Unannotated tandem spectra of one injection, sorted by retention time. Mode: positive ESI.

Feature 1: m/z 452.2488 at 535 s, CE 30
393.2053 77
313.3228 80
133.0858 70
89.0594 100

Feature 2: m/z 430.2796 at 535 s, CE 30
374.1611 37
88.1119 100
63.1960 46

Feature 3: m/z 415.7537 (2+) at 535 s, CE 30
490.3265 35
341.1773 55
260.6570 38
200.3614 28
156.1202 29
119.0855 100
107.4897 27
107.0997 30
98.2580 30
95.3732 27
88.1119 54

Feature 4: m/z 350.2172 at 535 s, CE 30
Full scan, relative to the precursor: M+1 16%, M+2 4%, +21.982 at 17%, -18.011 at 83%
92.0067 100
71.1533 98
65.2267 81

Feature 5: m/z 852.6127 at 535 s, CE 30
796.2701 4
793.4692 19
670.4870 8
669.4849 100
669.3513 3
489.2318 6
308.0675 4
191.8583 4
185.0768 6
184.0732 59
146.9817 50
124.8541 4

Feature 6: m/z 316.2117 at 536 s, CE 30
316.2118 80
258.2509 54
202.7984 57
195.0862 54
179.1376 71
102.0909 100

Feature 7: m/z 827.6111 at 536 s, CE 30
769.4651 14
645.4833 49
472.1968 13
184.0734 100
146.9820 36
133.8593 11

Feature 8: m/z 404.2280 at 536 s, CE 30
298.1097 36
215.1846 33
88.1121 100
71.9678 36
69.9053 32
59.0605 30

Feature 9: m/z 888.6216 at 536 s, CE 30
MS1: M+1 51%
184.0732 100
171.4904 12
131.5818 12

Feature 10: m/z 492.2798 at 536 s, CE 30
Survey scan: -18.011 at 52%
473.6554 43
408.8327 48
309.8021 47
257.1900 51
102.1278 71
88.1120 100
61.9597 45
59.0604 78

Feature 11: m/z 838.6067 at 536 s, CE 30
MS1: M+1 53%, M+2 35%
248.9275 16
203.0824 14
184.0732 100
180.8965 17
176.0627 15
173.8606 15

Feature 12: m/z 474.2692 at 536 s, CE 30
423.3576 38
195.8568 38
137.0034 46
88.1120 100
59.0605 54

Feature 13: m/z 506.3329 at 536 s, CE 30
401.1964 23
341.9331 28
88.1120 100
76.9110 22

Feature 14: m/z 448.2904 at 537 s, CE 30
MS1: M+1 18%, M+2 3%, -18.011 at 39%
431.1864 18
97.8812 14
88.1117 100
56.9238 17

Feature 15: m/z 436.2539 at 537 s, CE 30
167.0338 25
149.0227 100
99.8758 12

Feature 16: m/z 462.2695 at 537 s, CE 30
437.2689 49
392.4128 44
191.0037 52
102.1273 56
88.1121 100
50.8960 41

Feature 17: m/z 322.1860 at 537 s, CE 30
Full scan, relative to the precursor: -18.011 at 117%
313.7135 75
111.0807 94
105.0184 90
66.0356 100

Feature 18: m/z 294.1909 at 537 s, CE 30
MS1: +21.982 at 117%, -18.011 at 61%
97.3718 100
95.9206 88
56.7238 79
54.5455 83

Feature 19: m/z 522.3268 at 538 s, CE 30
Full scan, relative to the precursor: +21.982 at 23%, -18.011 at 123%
517.4655 83
496.2647 81
416.3636 88
243.1692 87
183.9035 89
123.0814 89
97.0645 84
88.1119 100
69.0462 72
66.9404 88

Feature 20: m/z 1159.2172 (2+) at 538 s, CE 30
2116.2810 17
2115.3369 8
1142.2361 10
1141.7241 51
1141.2278 100
1140.7329 54
1051.6600 9
1034.1663 6
933.1237 7
768.4666 7
609.4016 9
485.2881 6
367.2593 7
298.2013 13
285.1835 8
216.1235 20
202.1072 9
166.1593 38

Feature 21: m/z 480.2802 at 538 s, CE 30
389.7038 83
360.2941 94
252.1790 100
88.1125 100

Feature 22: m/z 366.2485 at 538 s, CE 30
334.2886 97
180.0387 96
97.0644 100

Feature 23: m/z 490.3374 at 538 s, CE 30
466.3542 30
102.9175 30
96.0317 28
88.1119 100
59.0602 57
54.0380 34

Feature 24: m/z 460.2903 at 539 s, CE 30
383.3145 40
159.0654 100
119.0853 53
88.1120 40
59.0604 29

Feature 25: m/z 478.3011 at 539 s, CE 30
331.0905 11
274.7889 10
88.1119 100
59.0603 18

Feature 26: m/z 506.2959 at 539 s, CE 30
266.7074 35
119.8801 35
97.0646 47
88.1120 100
54.0455 36

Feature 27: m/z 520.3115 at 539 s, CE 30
510.1640 74
479.8656 78
454.9122 73
436.8570 69
262.0644 74
102.1277 90
88.1120 100

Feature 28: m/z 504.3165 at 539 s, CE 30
268.3364 29
248.2364 30
88.9673 28
88.1121 100
59.0604 34
53.9244 30

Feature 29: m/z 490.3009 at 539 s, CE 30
260.9685 24
125.1156 22
111.0090 24
88.1119 100

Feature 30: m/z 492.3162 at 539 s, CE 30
240.0185 34
159.1124 33
102.1279 100
97.0645 41
88.1118 74
70.0405 30
63.0645 39
59.0604 49

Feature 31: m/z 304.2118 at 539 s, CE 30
184.4108 78
161.5295 77
140.8580 89
112.2590 93
89.3567 87
65.5267 84
60.0619 100
59.9490 87
52.6183 86

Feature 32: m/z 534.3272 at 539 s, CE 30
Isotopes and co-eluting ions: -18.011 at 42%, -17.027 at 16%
398.8217 89
335.1365 74
220.7428 89
179.2320 74
88.1122 82
65.0627 74
59.0606 100

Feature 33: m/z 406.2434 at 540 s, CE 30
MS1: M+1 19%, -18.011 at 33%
361.8628 58
147.0682 50
88.1113 100
68.2634 45
67.4659 46

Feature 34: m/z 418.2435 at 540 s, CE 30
379.3668 32
149.8236 26
88.1120 100
74.0964 45
71.0746 35

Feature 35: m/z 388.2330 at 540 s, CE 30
256.9597 14
88.1118 100
65.6934 11
65.1668 11
59.0604 12

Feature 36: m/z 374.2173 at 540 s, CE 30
263.5345 38
153.9084 41
113.8450 39
88.1120 100

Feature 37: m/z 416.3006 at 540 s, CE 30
317.4899 25
138.3889 25
110.9281 25
90.8311 28
88.1121 100
86.2048 22
57.8653 25
57.6320 23

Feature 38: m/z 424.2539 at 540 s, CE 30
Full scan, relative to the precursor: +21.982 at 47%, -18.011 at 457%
258.0774 81
133.0862 100
88.1129 77
70.9692 75
60.8951 79

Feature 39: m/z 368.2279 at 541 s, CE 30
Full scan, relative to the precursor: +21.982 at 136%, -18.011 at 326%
339.3986 100
297.9558 85
279.8712 78
75.9914 80

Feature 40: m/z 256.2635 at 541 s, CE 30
256.2630 100
210.9172 18
154.3721 13
113.4295 13
95.6702 14
82.5486 13
64.0704 13
63.7932 13

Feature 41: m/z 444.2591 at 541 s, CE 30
192.0706 32
99.0444 35
88.1120 100
74.0967 30

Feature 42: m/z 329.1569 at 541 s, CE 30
321.8368 100
283.7299 87
255.1225 84
192.2299 74

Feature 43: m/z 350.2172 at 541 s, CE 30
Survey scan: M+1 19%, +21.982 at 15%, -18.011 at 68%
155.2618 90
115.0741 93
113.0596 100
112.5905 96

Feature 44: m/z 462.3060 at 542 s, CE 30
317.7671 26
132.9114 27
102.1274 32
88.1121 100
59.0605 29

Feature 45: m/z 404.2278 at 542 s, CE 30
235.3198 19
97.0647 22
88.1117 100
78.6263 17
63.2975 19

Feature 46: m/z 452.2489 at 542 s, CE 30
441.8215 90
293.2537 91
127.5551 100
93.6394 85
74.3700 93
54.7412 87

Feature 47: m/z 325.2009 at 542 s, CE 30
123.0810 85
117.7917 77
66.5856 80
54.9689 100

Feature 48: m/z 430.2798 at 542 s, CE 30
185.9477 23
88.1120 100
59.0604 23
53.9379 22

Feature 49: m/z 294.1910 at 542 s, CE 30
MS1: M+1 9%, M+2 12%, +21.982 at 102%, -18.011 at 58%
168.8757 81
163.7327 85
160.1832 74
119.2786 87
55.4287 100

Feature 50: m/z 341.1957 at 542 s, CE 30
198.9225 94
100.5304 100
97.0655 100
69.6284 93
54.6917 96
54.4976 96

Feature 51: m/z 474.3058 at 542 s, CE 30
301.1620 31
261.8241 31
176.2036 30
109.0473 32
88.1121 100
74.0962 38
59.0603 47

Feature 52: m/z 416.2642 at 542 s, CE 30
152.0387 27
88.1120 100
59.0602 34
50.0865 32

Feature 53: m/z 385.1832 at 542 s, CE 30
129.8773 39
123.0411 54
109.0649 51
97.0647 65
88.1120 100
73.8857 40

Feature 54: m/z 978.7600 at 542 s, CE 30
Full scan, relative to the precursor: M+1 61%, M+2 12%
429.1903 82
315.9883 91
277.7045 100
191.4351 94

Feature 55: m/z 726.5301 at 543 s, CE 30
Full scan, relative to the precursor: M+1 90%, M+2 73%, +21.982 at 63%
721.4250 21
566.2097 19
401.0062 19
335.2560 48
330.7159 21
267.2689 17
119.0853 100

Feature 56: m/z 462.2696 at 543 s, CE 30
403.0196 35
262.9080 40
156.1710 32
102.1280 46
90.0304 32
88.1122 100
59.0602 61

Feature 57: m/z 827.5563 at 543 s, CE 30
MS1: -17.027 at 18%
769.4664 31
646.8612 12
645.4861 69
638.5223 41
611.5059 44
387.8221 17
353.3074 26
327.2918 20
196.1902 13
184.0731 100
146.9824 50
102.0553 14
93.0699 16

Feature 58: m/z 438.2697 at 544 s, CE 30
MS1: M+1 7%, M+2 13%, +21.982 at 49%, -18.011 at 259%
430.4270 61
239.1506 100
133.0857 68
106.9631 53
71.9672 61

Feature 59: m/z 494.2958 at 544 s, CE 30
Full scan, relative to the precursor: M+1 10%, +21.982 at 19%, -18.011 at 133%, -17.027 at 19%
402.0561 82
214.0174 83
139.9750 74
99.0439 100
59.0602 92

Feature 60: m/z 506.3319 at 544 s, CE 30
293.3507 28
99.0443 45
97.0650 33
88.1120 100
59.0603 50

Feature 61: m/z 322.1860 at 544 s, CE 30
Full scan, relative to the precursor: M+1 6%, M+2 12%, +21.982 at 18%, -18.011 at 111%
111.0807 100
108.8622 77
93.9883 86
83.9103 71
70.0523 86
69.9763 71

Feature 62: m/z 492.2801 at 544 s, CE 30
415.4111 46
403.8468 45
123.0805 59
103.1126 44
102.1277 100
88.1122 44
59.0603 63

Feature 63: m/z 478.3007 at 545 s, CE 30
292.5204 11
221.5192 11
176.1306 11
156.5121 12
99.0437 16
88.1118 100
81.6652 10

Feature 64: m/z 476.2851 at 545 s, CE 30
286.1701 49
260.0170 55
146.8102 46
123.0125 53
113.0603 52
99.0441 64
59.0602 100

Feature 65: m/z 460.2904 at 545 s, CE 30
383.3168 53
170.0706 28
159.0650 66
119.0853 71
102.1276 39
88.1120 100

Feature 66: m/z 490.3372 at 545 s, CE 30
205.0208 23
148.1323 26
88.1123 100
59.0602 40

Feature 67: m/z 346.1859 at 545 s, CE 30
342.0909 71
324.8719 86
221.2664 75
93.1097 72
88.1121 100
75.0762 74
63.0900 75
54.9691 67

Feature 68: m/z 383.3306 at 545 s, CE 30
383.3305 100
368.2977 20
327.8307 24
184.8241 23

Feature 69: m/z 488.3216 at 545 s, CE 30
466.7696 33
202.8632 30
88.1120 100
56.0050 30

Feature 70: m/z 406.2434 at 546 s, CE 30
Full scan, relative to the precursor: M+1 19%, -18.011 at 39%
360.2190 78
142.1106 60
101.1323 66
88.1120 100
86.0368 63

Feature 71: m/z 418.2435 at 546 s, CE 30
372.6791 37
363.0916 43
237.2449 44
232.0691 37
88.1120 100
74.0963 48
62.0487 33
61.0419 34
59.0604 55
58.0538 40

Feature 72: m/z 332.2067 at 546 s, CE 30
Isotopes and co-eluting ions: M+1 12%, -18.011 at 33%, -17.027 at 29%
326.9035 66
295.2162 68
197.5182 77
191.4933 65
169.6958 64
169.0859 100
79.6027 63
75.2633 73

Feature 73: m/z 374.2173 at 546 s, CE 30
123.0804 46
102.9512 33
88.1121 100
74.0962 53
62.8980 27

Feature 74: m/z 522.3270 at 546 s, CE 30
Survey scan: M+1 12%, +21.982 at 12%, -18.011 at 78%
293.0573 49
180.1807 50
99.0445 45
88.1120 100

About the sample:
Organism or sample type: Caenorhabditis elegans
Instrument: Thermo Orbitrap ID-X Tribrid
Run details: method: positive mode lipidomics, C18; genotype: osm-8(dr170) mutant; material: whole worms (day 1 adults); medium: NGM plates with OP50, 51 mM NaCl; time: day 1 adult; chromatography: Reversed phase; Thermo Accucore Vanquish C18+ UHPLC (100 x 2.1mm, 1.5um)
Data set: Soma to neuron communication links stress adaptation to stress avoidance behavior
